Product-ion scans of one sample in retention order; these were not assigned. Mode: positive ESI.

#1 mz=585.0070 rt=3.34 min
Mass: 133.086 177.111 144.077 188.103 166.091 210.116 89.060 221.139 232.130 102.068 287.146
abundance: 100 78 73 48 39 29 26 24 13 12 12

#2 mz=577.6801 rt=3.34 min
Mass: 133.085 177.112 89.061 221.138 144.077 166.089 283.175 188.102 102.067 178.113 210.116 569.309 175.094 117.092 481.257 525.288 87.043 239.149 174.073 146.093 124.078 393.205 331.166 287.147 131.062
abundance: 100 58 18 15 12 11 10 8 8 7 5 5 5 5 5 5 5 5 5 5 5 4 4 4 4

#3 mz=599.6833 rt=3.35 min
Mass: 133.086 144.077 177.112 166.090 188.103 210.116 221.137 89.060 232.129 254.140
abundance: 100 75 73 48 44 28 26 26 16 11

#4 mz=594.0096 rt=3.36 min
Mass: 133.086 177.112 144.077 166.090 221.138 188.103 89.059 210.117 375.195 174.071 283.173 481.256 196.087 569.312 331.174 525.282 199.093 232.127 393.208 152.059 391.189 175.093 134.090 419.227
abundance: 100 82 43 41 31 26 21 13 11 10 9 9 9 9 9 8 8 8 8 7 7 7 7 7

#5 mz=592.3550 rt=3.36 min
Mass: 133.086 177.112 144.077 221.138 188.103 166.091 89.059 210.117 283.176 525.286 393.207 569.314 175.096 199.091 375.197 265.163 174.071 437.234 152.059 196.085 178.114 435.220 551.311 102.066 523.269 349.184 134.088
abundance: 100 84 35 27 26 26 23 16 13 11 10 9 9 9 9 8 8 8 7 7 7 7 7 7 7 6 6

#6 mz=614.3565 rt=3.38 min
Mass: 133.085 177.112 144.078 188.103 166.089 221.137 232.129 210.116 283.172 89.060 196.086 254.143 147.037
abundance: 100 90 64 57 40 28 22 18 18 13 12 12 11

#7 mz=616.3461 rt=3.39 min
Mass: 616.341 614.336 614.001 133.085 614.671 144.077 177.111 166.089 188.103 221.139 232.129 210.117 89.060
abundance: 100 18 13 11 11 10 9 9 6 5 3 3 2

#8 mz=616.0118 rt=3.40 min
Mass: 616.007 133.086 614.337 177.111 614.003 144.077 166.089 188.103 221.138 89.060 210.118 613.341 569.312 283.173 419.226
abundance: 100 21 19 18 16 13 10 7 7 5 4 3 3 2 2

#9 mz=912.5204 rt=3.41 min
Mass: 910.511 912.514 133.088 177.106 113.057 131.070 910.399 221.139 283.187 175.101 117.091 194.090 910.347 89.057 576.109 178.115 320.033 219.127 368.204 347.066
abundance: 100 33 17 12 7 7 6 6 5 5 5 5 4 4 4 4 4 4 4 4

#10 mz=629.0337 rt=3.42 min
Mass: 133.085 177.113 144.078 166.091 188.103 221.139 89.061 210.116 613.340 283.175 232.131 199.093 375.199
abundance: 100 83 72 61 54 35 33 23 15 14 14 12 12

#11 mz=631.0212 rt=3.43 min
Mass: 631.019 133.085 177.113 629.014 144.077 628.680 166.091 629.351 188.102 210.118 221.137 232.129 283.175 569.314 375.200 254.146 89.061 199.093 277.095
abundance: 100 24 21 20 18 18 18 11 10 8 6 6 5 4 4 4 4 3 3

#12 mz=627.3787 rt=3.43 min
Mass: 133.085 624.035 177.112 166.091 144.077 188.102 625.034 221.140 89.060 210.116 283.173 232.130 569.315 437.239 309.191 199.093 134.089 331.178 542.010 613.344 196.088
abundance: 100 94 75 33 31 26 26 25 25 20 15 14 13 12 12 12 10 10 9 9 9

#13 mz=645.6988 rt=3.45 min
Mass: 645.697 133.086 177.112 643.354 643.697 144.077 188.103 166.090 644.018 221.141 210.117 232.130 283.174 375.201 89.062 331.174 254.147 243.123
abundance: 100 28 25 21 19 19 16 15 14 11 11 6 5 5 5 5 5 4

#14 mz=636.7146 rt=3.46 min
Mass: 133.086 177.112 221.139 144.078 89.061 166.090 188.103 210.118 283.177 178.117 525.281 309.193 523.270 199.097 481.269 602.028 331.178 199.129 419.221 102.067 239.151 305.155 174.072 437.237 479.250 595.322 375.202 232.131 613.344 393.205 349.195 552.306
abundance: 100 73 33 29 26 18 15 15 14 11 11 10 10 10 9 9 9 9 8 8 8 7 7 7 7 7 6 6 6 6 5 5

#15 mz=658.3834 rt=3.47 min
Mass: 177.114 133.086 188.105 144.078 221.139 166.091 210.118 89.061 283.175 175.098 232.131 254.139 613.351 602.028 265.165 569.323 284.140 199.096 305.159
abundance: 100 82 48 38 31 27 26 24 23 21 19 17 16 15 14 12 11 11 11

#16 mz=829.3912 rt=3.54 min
Mass: 250.156 829.394 338.185 251.160 356.195 310.194 146.060 293.134 723.346 474.203
abundance: 100 17 14 12 10 8 8 8 6 4

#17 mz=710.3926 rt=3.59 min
Mass: 710.390 585.307 586.322 293.131 133.087 584.302 708.376 459.215 177.118 460.223 188.095 415.164 417.128 221.144 587.316 164.920 340.228 579.985 446.205 120.075 175.097 433.985 649.221 227.002 365.141 284.111 552.139 169.088 287.146 205.124 293.082 386.218 483.279 494.147 627.977 196.036
abundance: 100 52 14 11 9 9 7 6 5 4 4 4 4 4 4 4 4 3 3 3 3 3 3 3 3 3 3 3 3 3 3 3 3 3 3 3

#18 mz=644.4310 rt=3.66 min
Mass: 644.427 156.079 602.029 254.150 626.431 627.432 157.077 353.099 528.342 608.407 582.010 177.057 493.333 167.075 209.150 285.070 518.008 637.967 450.200 341.160 148.078 205.051 327.023 147.038 254.087 223.088 365.126 492.319 110.070 212.916 266.044 622.017 221.062 337.253 510.341 501.195
abundance: 100 29 19 13 11 8 8 8 7 7 7 6 6 6 6 6 6 6 5 5 5 5 5 5 5 5 5 5 4 4 4 4 4 4 4 4

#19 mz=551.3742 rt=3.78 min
Mass: 426.275 301.190 427.279 300.183 302.194 428.280 299.175 549.347
abundance: 100 61 32 14 14 5 5 4

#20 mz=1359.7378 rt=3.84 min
Mass: 437.305 455.316 235.134 453.300 391.300 438.308 481.295 435.291 201.164 419.296 187.148 203.180 409.308 456.319 465.303 499.306 483.311 471.311 439.316 247.170 189.164 953.613 454.303 451.286 191.179 173.133 245.190 482.299 417.278 392.304 175.148 501.319 436.296 935.598 420.300 393.314
abundance: 100 67 35 33 31 31 30 23 23 22 21 21 19 18 16 15 15 13 10 10 10 10 9 9 9 8 8 7 7 7 7 7 7 7 7 7

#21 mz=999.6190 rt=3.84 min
Mass: 437.306 235.133 455.316 201.164 391.299 187.148 453.300 481.294 438.309 409.308 419.294 435.289 203.180 189.164 173.133 392.305 191.143 191.180 247.170 465.302 471.311 482.298 439.321 175.148 199.150 456.320 451.287 177.162 454.303 499.306 417.276 953.604 217.160 202.165 236.136 393.314
abundance: 100 52 51 49 43 40 36 35 32 26 26 26 21 20 20 16 15 15 14 14 13 13 13 13 12 12 12 11 10 10 10 9 9 9 9 8

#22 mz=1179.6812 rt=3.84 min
Mass: 437.305 455.314 481.295 453.301 391.299 409.310 187.148 438.309 456.317 435.290 201.164 419.294 471.310 451.284 454.303 235.134 259.169 499.306 473.331 482.303 393.317 249.151 203.180 392.307 465.297 233.155 247.170 483.311 410.315 245.151 189.126 469.298 436.293 199.147 472.310 457.327
abundance: 100 96 60 57 44 39 37 37 36 34 31 30 30 21 18 17 17 16 16 15 14 14 14 14 14 12 12 12 11 11 10 10 10 10 10 10

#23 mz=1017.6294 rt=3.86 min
Mass: 437.304 455.315 391.299 481.290 187.149 453.300 409.311 201.164 435.289 438.307 249.149 471.313 235.134 392.307 419.294 451.284 473.326 456.324 259.173 482.296 499.305 393.311 410.309 203.180 185.133 483.309 245.157 163.150 247.170 189.160 436.287 233.149 203.143 199.148 191.146 202.168
abundance: 100 70 59 52 51 45 43 42 41 29 22 22 21 19 19 18 17 17 17 16 16 16 16 16 15 14 14 14 14 14 14 13 13 13 13 12

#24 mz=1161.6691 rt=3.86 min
Mass: 455.318 437.306 453.301 391.301 435.293 481.295 409.309 419.297 201.164 438.310 456.316 259.168 189.164 482.298 235.135 465.303 199.145 219.140 187.151 203.180 191.180 463.287 247.166 483.312 392.295 499.305 454.305 405.278 233.152 643.343 410.314 501.329 173.133 411.326 203.141 373.287
abundance: 100 99 80 68 58 55 43 43 42 42 36 31 24 24 23 23 23 23 23 23 21 20 18 18 18 18 17 17 16 16 16 16 15 15 15 14

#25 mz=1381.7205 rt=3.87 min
Mass: 1381.711 155.069 437.298 701.339 482.290 188.156 205.109 235.126 381.174 200.096 163.148 456.318 671.361 187.150 462.066 492.158 131.069 171.114 204.096 439.320 1013.837 1305.432 133.088 703.369 1366.435 236.111 417.270 289.111 421.304 999.274 96.091 471.296 638.198 199.101 454.344 1364.076
abundance: 100 15 8 7 6 6 5 5 5 5 4 4 4 4 4 4 4 4 4 4 4 4 4 4 4 3 3 3 3 3 3 3 3 3 3 3

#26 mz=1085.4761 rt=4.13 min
Mass: 1085.472 155.070 445.307 203.094 446.291 608.351 143.073 100.041 421.097 607.342 804.405 739.185 436.131 208.059 815.979 244.065 168.076 299.179 622.033 402.199 439.181 579.195 193.089 525.466 771.696 613.309 154.048 165.053 184.076 231.110 291.150 245.160 861.537 1060.528 159.104 345.123
abundance: 100 5 5 3 3 3 3 3 3 3 3 3 3 3 3 2 2 2 2 2 2 2 2 2 2 2 2 2 2 2 2 2 2 2 2 2

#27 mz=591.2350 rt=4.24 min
Mass: 466.148 330.097 467.155 299.059 331.101 591.244 180.100 312.084 301.069 229.129 464.133 130.087 151.044 168.100 549.256 365.134 144.078 148.041 251.173 203.081
abundance: 100 42 30 13 10 9 7 6 6 5 5 5 5 5 4 4 4 4 4 4

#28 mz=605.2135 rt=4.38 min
Mass: 480.130 481.131 315.049 479.118 406.095 482.132 603.190 478.105 605.214
abundance: 100 28 16 13 8 6 6 5 4

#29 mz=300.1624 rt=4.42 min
Mass: 169.066 141.070 197.061 170.068 131.050 215.064 187.073 142.077 131.088 272.154 159.080 146.096 178.026 184.958 120.077 151.099 161.129 133.975 168.052 201.134 217.083 153.013 188.079 283.224 149.057 191.176 138.083 283.078 254.071 167.004 181.029 287.114 190.163 233.131 134.082
abundance: 100 67 21 19 14 13 10 8 7 7 7 6 6 6 6 6 6 6 6 6 5 5 5 5 5 5 5 5 5 5 5 5 5 5 4

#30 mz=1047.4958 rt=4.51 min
Mass: 429.301 591.354 430.301 315.232 411.289 163.060 295.101 592.361 145.048 297.218 477.284 412.299 316.238
abundance: 100 33 30 21 16 14 11 10 7 5 5 5 5

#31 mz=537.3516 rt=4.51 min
Mass: 156.077 492.324 110.072 510.340 534.332 493.321 157.080 535.342 535.310 528.348 446.320 475.345 337.249 195.136 145.089 198.997 535.402 295.206 247.055 494.320 200.169 165.081 255.176 534.418 211.138 511.349 519.331 528.838 282.119 229.159 281.052 165.133 195.112 355.293 109.066 279.051
abundance: 100 57 35 15 10 9 9 9 7 7 7 7 6 6 6 6 6 6 6 5 5 5 5 5 5 5 5 5 5 5 5 5 5 5 5 5

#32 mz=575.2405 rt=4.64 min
Mass: 450.152 330.098 451.159 331.097 575.242 270.086 166.089 126.092 312.080 151.035 148.072 304.125 448.146 252.187 180.101 452.271 256.052 572.038
abundance: 100 88 47 23 11 8 7 7 7 6 5 5 5 5 4 4 4 4

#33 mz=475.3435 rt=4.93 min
Mass: 475.342 121.104 145.102 163.143 173.137 143.088 149.091 205.117 322.105 324.124 187.109 413.236 289.220 233.075 288.116 175.145 385.255 165.083 253.138 209.122 384.282 119.087 187.152 305.125 314.947 357.272 151.114 189.161 215.017 344.172 473.307 191.121 93.068 195.079 213.115 281.158
abundance: 100 11 8 8 7 7 7 7 7 7 6 6 6 6 6 6 6 5 5 5 5 5 5 5 5 5 5 5 5 5 5 5 5 5 5 5

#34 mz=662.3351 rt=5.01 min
Mass: 341.186 121.064 203.119 342.192 220.119 312.159 176.108 324.184 204.127 323.184
abundance: 100 42 23 20 12 8 6 6 5 5

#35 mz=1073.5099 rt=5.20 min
Mass: 1073.510 155.069 433.336 295.098 109.028 245.081 113.065 603.293 457.259 511.164 261.188 349.071 338.213 564.226 468.108 416.320 450.344 408.189 1071.004 173.086 287.085 533.139 554.333 153.013 126.092 353.128 588.866 602.226 464.224 401.146 466.300 621.259
abundance: 100 8 5 4 4 4 4 4 4 4 4 4 4 4 4 4 4 4 4 4 4 4 4 4 4 4 4 4 3 3 3 3

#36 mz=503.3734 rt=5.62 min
Mass: 503.370 337.209 177.093 265.150 501.352 184.074 352.190 210.129 223.075 457.354 227.040 199.067 183.104 212.068 467.232 287.173 398.141 201.160 218.170 340.129 229.027 189.014 169.001 354.085 109.104 135.110 151.115 229.166 492.221 163.084 367.201 241.198 308.166 332.143 368.972 446.046
abundance: 100 10 10 9 8 7 6 6 6 6 6 5 5 5 5 5 5 5 5 5 5 5 5 5 5 5 5 5 5 5 5 4 4 4 4 4

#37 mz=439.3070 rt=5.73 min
Mass: 280.264 281.267 437.290 379.279 437.194
abundance: 100 12 11 5 5

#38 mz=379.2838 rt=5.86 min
Mass: 379.280 169.100 91.052 350.303 292.261 233.107 270.941 99.995 130.996 195.123 207.084 332.104 133.105 162.966 195.099 227.989 329.951 177.093 285.117 163.142 203.963 376.247 222.764 270.000 309.952 154.042 259.018 285.961 150.091 249.121 292.851 313.203 188.072 129.043 149.134
abundance: 100 11 10 7 7 7 7 7 7 7 6 6 6 6 6 6 6 6 6 6 6 6 6 6 6 6 6 6 5 5 5 5 5 5 5

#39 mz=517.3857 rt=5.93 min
Mass: 517.385 184.074 264.269 487.377 515.365 202.015 449.255 252.267 488.379 185.070 282.279 485.360 133.102 203.181 221.119 265.267 450.264 241.048 257.169 219.135 487.320 184.004 191.997 431.238 267.132 116.068 377.161 136.105 461.350 95.083 172.114 237.038 227.119 121.098 346.185 129.987
abundance: 100 23 20 19 15 8 8 6 5 4 4 4 4 4 4 3 3 3 3 3 3 3 3 3 3 3 3 3 3 3 3 3 3 3 3 3

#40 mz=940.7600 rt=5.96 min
Mass: 187.107 209.090 129.105 188.110 298.140 316.145 300.155 435.278 120.084 104.104 86.094 269.158 327.180 833.447 547.238 720.364 181.100 219.115 187.068 834.437 269.122 619.333 646.361 171.114 721.346 163.037 189.113 369.193 84.083 423.165 665.297 499.294 311.250 590.291 496.289 155.102
abundance: 100 16 15 13 10 8 7 7 6 6 6 6 6 5 5 5 5 5 5 5 5 5 5 5 4 4 4 4 4 4 4 4 4 4 4 4

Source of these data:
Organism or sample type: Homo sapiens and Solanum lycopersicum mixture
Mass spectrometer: maXis
Material: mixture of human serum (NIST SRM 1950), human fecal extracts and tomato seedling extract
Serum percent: 25
Extract: 70/30 methanol/water, SPE Oasis HLB
Title: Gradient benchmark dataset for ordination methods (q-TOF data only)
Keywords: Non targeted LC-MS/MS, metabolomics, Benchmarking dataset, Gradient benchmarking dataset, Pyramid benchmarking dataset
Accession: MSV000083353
